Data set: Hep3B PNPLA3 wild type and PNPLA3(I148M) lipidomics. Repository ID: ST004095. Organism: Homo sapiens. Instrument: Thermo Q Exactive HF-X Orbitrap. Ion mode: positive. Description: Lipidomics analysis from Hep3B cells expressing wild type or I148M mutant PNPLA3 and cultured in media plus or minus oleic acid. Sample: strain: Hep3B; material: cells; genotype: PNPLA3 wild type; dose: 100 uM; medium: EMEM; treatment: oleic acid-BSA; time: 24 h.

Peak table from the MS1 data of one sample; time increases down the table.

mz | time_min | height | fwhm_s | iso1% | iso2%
1546.0970 | 11.49 | 1.4e6 | 8 | - | -
1421.0126 | 11.49 | 7.1e5 | 5 | - | -
653.5489 | 11.50 | 4.6e6 | 7 | 53 | -
1671.1381 | 11.50 | 1.2e6 | 7 | - | -
651.5339 | 11.52 | 4.8e6 | 8 | 35 | -
1508.0732 | 11.52 | 2.1e6 | 7 | 90 | 58
1581.0871 | 11.52 | 2.0e6 | 4 | 54 | -
810.5237 | 11.52 | 1.7e6 | 11 | - | -
777.5478 | 11.52 | 1.0e6 | 19 | - | -
1542.1478 | 11.53 | 6.5e6 | 12 | - | -
575.5025 | 11.53 | 5.7e6 | 12 | - | -
1568.1625 | 11.53 | 4.9e6 | 11 | 78 | 37
723.5096 | 11.53 | 4.6e6 | 10 | - | -
1544.1539 | 11.53 | 3.9e6 | 9 | 31 | -
1576.1260 | 11.53 | 2.7e6 | 16 | 95 | 53
1475.0867 | 11.53 | 1.9e6 | 14 | - | -
1547.1022 | 11.53 | 1.6e6 | 8 | - | -
738.5049 | 11.53 | 1.5e6 | 11 | - | -
1572.1131 | 11.53 | 1.4e6 | 6 | 83 | -
668.6173 | 11.53 | 8.5e5 | 20 | - | -
784.9808 | 11.53 | 8.4e5 | 12 | - | -
791.0476 | 11.55 | 3.4e6 | 11 | - | -
778.1971 | 11.55 | 3.3e6 | 10 | - | -
816.5510 | 11.55 | 1.9e6 | 9 | - | -
822.5399 | 11.55 | 1.8e6 | 15 | 58 | 46
779.1887 | 11.55 | 1.6e6 | 13 | - | -
792.0650 | 11.55 | 1.6e6 | 11 | - | -
784.6698 | 11.56 | 3.8e6 | 15 | - | -
770.5694 | 11.58 | 5.2e6 | 14 | 50 | -
790.5783 | 11.58 | 4.0e6 | 14 | - | -
683.6082 | 11.58 | 1.2e6 | 24 | - | -
784.1906 | 11.58 | 8.7e5 | 9 | - | -
780.5907 | 11.58 | 8.2e5 | 9 | - | -
1503.1095 | 11.58 | 6.9e5 | 5 | - | -
1501.1003 | 11.59 | 3.3e6 | 13 | - | -
724.5136 | 11.59 | 1.7e6 | 20 | - | -
828.6223 | 11.59 | 1.6e6 | 15 | - | -
796.5240 | 11.59 | 1.4e6 | 26 | - | -
731.6039 | 11.59 | 1.1e6 | 10 | - | -
863.5615 | 11.59 | 1.1e6 | 26 | - | -
816.5900 | 11.61 | 4.1e6 | 15 | - | -
880.5892 | 11.61 | 3.0e6 | 7 | 60 | -
797.5296 | 11.61 | 1.6e6 | 9 | - | -
1458.0534 | 11.61 | 9.9e5 | 8 | 91 | -
1602.0802 | 11.61 | 7.1e5 | 8 | - | -
803.6097 | 11.61 | 6.2e5 | 4 | - | -
1600.0755 | 11.62 | 8.8e5 | 7 | - | -
688.5200 | 11.62 | 7.8e5 | 52 | - | -
745.6550 | 11.62 | 7.5e5 | 12 | - | -
776.5463 | 11.64 | 2.6e6 | 21 | - | -
656.5236 | 11.64 | 1.9e6 | 6 | - | -
1625.0827 | 11.64 | 1.5e6 | 7 | 57 | -
1596.1151 | 11.64 | 1.2e6 | 10 | 138 | -
672.5239 | 11.64 | 9.9e5 | 18 | - | -
282.2787 | 11.64 | 9.8e5 | 16 | - | -
1571.1084 | 11.64 | 9.1e5 | 9 | - | -
784.9959 | 11.64 | 8.5e5 | 8 | - | -
736.6562 | 11.64 | 7.3e5 | 7 | - | -
1523.0892 | 11.64 | 7.1e5 | 6 | - | -
1527.1195 | 11.65 | 3.9e6 | 10 | 37 | -
846.5994 | 11.65 | 3.8e6 | 11 | 43 | -
1484.0675 | 11.65 | 3.8e6 | 5 | 88 | 36
1554.0707 | 11.65 | 3.6e6 | 7 | 125 | 56
834.5278 | 11.65 | 2.8e6 | 12 | 54 | -
765.5228 | 11.65 | 2.6e6 | 7 | - | -
817.5934 | 11.65 | 2.3e6 | 14 | - | -
1502.1055 | 11.65 | 1.8e6 | 14 | - | -
1578.0690 | 11.65 | 1.2e6 | 6 | 100 | 96
813.5002 | 11.65 | 8.7e5 | 6 | - | -
748.4929 | 11.65 | 6.8e5 | 6 | - | -
1534.0928 | 11.67 | 1.0e6 | 5 | - | -
1531.0728 | 11.67 | 7.4e5 | 9 | - | -
739.5709 | 11.67 | 6.9e5 | 9 | - | -
802.5589 | 11.68 | 1.8e6 | 11 | - | -
771.5133 | 11.68 | 8.0e5 | 6 | - | -
864.5723 | 11.70 | 1.4e6 | 12 | - | -
770.5081 | 11.70 | 9.2e5 | 14 | - | -
728.5215 | 11.71 | 1.9e6 | 8 | 47 | -
702.5356 | 11.71 | 1.2e6 | 38 | - | -
723.5977 | 11.71 | 5.8e5 | 12 | - | -
653.5494 | 11.73 | 1.7e6 | 12 | 57 | -
1478.1143 | 11.73 | 9.7e5 | 8 | 83 | -
684.6104 | 11.73 | 6.2e5 | 9 | - | -
600.4676 | 11.74 | 1.4e6 | 52 | - | -
718.6451 | 11.74 | 8.9e5 | 12 | - | -
818.5666 | 11.74 | 7.7e5 | 4 | - | -
1511.1764 | 11.75 | 2.4e6 | 12 | 89 | 59
1565.1406 | 11.75 | 1.2e6 | 6 | - | -
1592.1615 | 11.75 | 1.2e6 | 9 | - | -
1473.1569 | 11.77 | 1.5e6 | 10 | 126 | 61
892.5890 | 11.77 | 1.4e6 | 7 | - | -
1533.1531 | 11.77 | 7.0e5 | 5 | - | -
753.5489 | 11.78 | 4.5e6 | 9 | - | -
827.5607 | 11.78 | 3.3e6 | 13 | 34 | -
1485.1603 | 11.78 | 1.5e6 | 9 | 79 | -
615.5342 | 11.78 | 1.1e6 | 9 | - | -
759.7010 | 11.80 | 3.7e6 | 11 | - | -
1537.1922 | 11.80 | 3.1e6 | 14 | - | -
791.5748 | 11.80 | 3.1e6 | 29 | - | -
1539.1977 | 11.80 | 1.7e6 | 12 | - | -
690.5419 | 11.80 | 1.5e6 | 12 | - | -
779.1905 | 11.80 | 5.9e5 | 11 | - | -
1504.1295 | 11.81 | 1.2e6 | 20 | - | -
1529.2017 | 11.81 | 1.0e6 | 4 | - | -
1497.1514 | 11.81 | 8.2e5 | 12 | - | -
1506.2203 | 11.83 | 5.9e6 | 11 | 99 | 51
1499.1744 | 11.83 | 3.8e6 | 11 | 114 | 58
214.4214 | 11.83 | 1.7e6 | 13 | - | -
760.7154 | 11.83 | 1.5e6 | 12 | - | -
843.5809 | 11.83 | 9.6e5 | 17 | - | -
826.5586 | 11.84 | 5.7e6 | 14 | - | -
860.6159 | 11.84 | 4.8e6 | 17 | 59 | -
1538.1971 | 11.84 | 3.3e6 | 12 | - | -
751.5992 | 11.84 | 2.0e6 | 15 | - | -
797.6502 | 11.84 | 1.5e6 | 17 | - | -
1530.1456 | 11.84 | 1.5e6 | 16 | 118 | -
740.6392 | 11.84 | 1.2e6 | 19 | - | -
691.5466 | 11.84 | 1.0e6 | 14 | - | -
1541.1459 | 11.84 | 1.0e6 | 7 | - | -
678.5051 | 11.84 | 9.5e5 | 7 | - | -
302.7934 | 11.84 | 7.5e5 | 20 | - | -
659.5121 | 11.84 | 7.1e5 | 9 | - | -
1561.1877 | 11.87 | 9.9e5 | 10 | 77 | -
1052.7094 | 11.89 | 2.7e6 | 7 | 72 | 28
831.5700 | 11.89 | 1.1e6 | 34 | - | -
1493.1332 | 11.89 | 9.8e5 | 13 | - | -
753.6749 | 11.90 | 5.1e6 | 13 | - | -
818.6054 | 11.90 | 3.3e6 | 29 | 61 | -
1495.1422 | 11.90 | 1.7e6 | 10 | 85 | -
784.6688 | 11.90 | 1.7e6 | 9 | - | -
788.5968 | 11.90 | 1.1e6 | 17 | - | -
538.5185 | 11.90 | 7.0e5 | 3 | - | -
852.5727 | 11.92 | 1.5e6 | 18 | 83 | -
685.2032 | 11.92 | 8.6e5 | 24 | 64 | -
570.5465 | 11.93 | 1.5e6 | 6 | 57 | -
743.6046 | 11.93 | 1.3e6 | 14 | - | -
1492.1275 | 11.93 | 1.0e6 | 12 | - | -
1563.2053 | 11.93 | 8.9e5 | 11 | 73 | -
753.5320 | 11.94 | 2.8e6 | 11 | - | -
753.5489 | 11.94 | 2.3e6 | 7 | - | -
710.5593 | 11.94 | 1.4e6 | 10 | - | -
868.5876 | 11.94 | 1.3e6 | 7 | - | -
1556.1602 | 11.94 | 1.2e6 | 15 | 98 | -
1545.1613 | 11.94 | 1.2e6 | 14 | - | -
341.3048 | 11.94 | 1.0e6 | 11 | - | -
628.4987 | 11.94 | 9.2e5 | 58 | - | -
862.6220 | 11.94 | 9.2e5 | 20 | - | -
803.5770 | 11.94 | 8.5e5 | 8 | - | -
753.2462 | 11.94 | 5.3e5 | 7 | - | -
339.2891 | 11.96 | 1.8e6 | 12 | 29 | -
807.6359 | 11.96 | 1.7e6 | 11 | - | -
745.5490 | 11.96 | 1.3e6 | 9 | - | -
684.2025 | 11.96 | 1.2e6 | 19 | - | -
856.5821 | 11.96 | 1.1e6 | 21 | - | -
563.5033 | 11.96 | 9.8e5 | 10 | 43 | -
1488.0988 | 11.96 | 8.5e5 | 11 | - | -
744.6082 | 11.97 | 6.7e5 | 9 | - | -
632.5238 | 11.97 | 6.5e5 | 13 | - | -
1554.1413 | 11.97 | 6.4e5 | 13 | - | -
820.6099 | 11.99 | 2.0e6 | 8 | 49 | -
1519.1471 | 11.99 | 1.7e6 | 10 | 76 | 69
367.3204 | 11.99 | 1.1e6 | 10 | - | -
591.5339 | 11.99 | 8.7e5 | 11 | 53 | -
818.5676 | 12.00 | 5.5e6 | 10 | 55 | -
911.5613 | 12.00 | 1.8e6 | 5 | 66 | -
1539.1163 | 12.00 | 1.5e6 | 13 | - | -
1525.1908 | 12.00 | 1.1e6 | 13 | 88 | -
1513.1015 | 12.00 | 1.0e6 | 10 | - | -
1576.1312 | 12.00 | 9.4e5 | 13 | 84 | -
1551.1172 | 12.00 | 8.2e5 | 12 | 132 | -
889.5794 | 12.02 | 6.2e6 | 7 | 54 | 21
625.5189 | 12.02 | 3.2e6 | 9 | 44 | -
1514.1117 | 12.02 | 1.7e6 | 16 | 73 | -
1657.1234 | 12.02 | 8.4e5 | 5 | - | -
1510.0791 | 12.02 | 7.5e5 | 15 | - | -
1508.0709 | 12.02 | 7.0e5 | 7 | - | -
791.0463 | 12.02 | 6.2e5 | 11 | - | -
803.8950 | 12.02 | 5.3e5 | 16 | - | -
817.3872 | 12.02 | 4.8e5 | 11 | - | -
930.6055 | 12.03 | 3.3e6 | 6 | 46 | 27
653.5490 | 12.03 | 2.4e6 | 7 | 53 | -
1534.0814 | 12.03 | 1.4e6 | 7 | 79 | -
214.4207 | 12.03 | 1.1e6 | 16 | - | -
804.5910 | 12.03 | 9.0e5 | 11 | - | -
738.6463 | 12.03 | 5.8e5 | 24 | - | -
703.5407 | 12.03 | 5.6e5 | 18 | - | -
1560.0967 | 12.05 | 1.4e6 | 8 | 75 | -
814.5357 | 12.05 | 1.2e6 | 6 | - | -
1550.1161 | 12.05 | 1.0e6 | 14 | - | -
1522.1651 | 12.05 | 1.0e6 | 11 | - | -
1540.1270 | 12.06 | 1.7e6 | 10 | 79 | -
651.5340 | 12.06 | 1.5e6 | 12 | 48 | -
1553.1311 | 12.06 | 1.0e6 | 10 | - | -
1564.1246 | 12.06 | 9.5e5 | 9 | 66 | -
1544.1576 | 12.06 | 8.0e5 | 7 | - | -
629.5041 | 12.06 | 5.4e5 | 11 | - | -
700.6056 | 12.06 | 5.0e5 | 4 | - | -
692.5583 | 12.08 | 3.4e6 | 22 | - | -
1578.1458 | 12.08 | 8.8e5 | 13 | 118 | -
1559.0847 | 12.08 | 6.5e5 | 7 | - | -
